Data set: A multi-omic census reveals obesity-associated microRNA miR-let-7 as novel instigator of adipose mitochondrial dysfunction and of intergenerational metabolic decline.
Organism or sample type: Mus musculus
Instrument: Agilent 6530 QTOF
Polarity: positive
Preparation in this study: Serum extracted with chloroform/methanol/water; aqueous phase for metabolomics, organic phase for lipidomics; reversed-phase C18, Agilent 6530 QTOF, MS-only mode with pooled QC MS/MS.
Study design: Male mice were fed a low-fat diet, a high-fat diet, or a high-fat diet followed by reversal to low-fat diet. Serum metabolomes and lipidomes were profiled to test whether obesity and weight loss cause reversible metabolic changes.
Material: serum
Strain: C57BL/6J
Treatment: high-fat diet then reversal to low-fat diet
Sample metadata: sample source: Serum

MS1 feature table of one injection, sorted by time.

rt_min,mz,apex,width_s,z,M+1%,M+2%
9.84,108.962,2.1e3,17,-,-,-
9.84,130.965,1.2e3,6,-,-,-
9.84,67.935,7.5e2,17,-,-,-
9.85,137.969,7.5e2,3,-,-,-
9.85,289.888,7.5e2,5,-,-,-
9.85,110.017,1.5e3,9,-,-,-
9.85,127.457,1.1e3,6,-,-,-
9.86,109.948,1.5e3,6,-,-,-
9.87,145.980,8.6e2,2,-,-,-
9.87,186.972,1.9e3,6,-,-,-
9.88,288.898,7.7e2,2,-,-,-
9.88,924.025,6.7e2,3,-,-,-
9.89,181.989,8.6e2,11,-,-,-
9.89,285.894,7.6e2,4,-,-,-
9.89,111.019,9.9e2,4,-,-,-
9.89,147.977,8.0e2,4,-,-,-
9.89,153.973,6.7e2,3,-,-,-
9.90,200.998,9.0e2,7,-,-,-
9.94,186.966,1.3e3,4,-,-,-
9.95,111.019,6.7e2,2,-,-,-
9.96,199.989,1.2e3,1,-,-,-
9.97,922.343,7.0e2,3,-,-,-
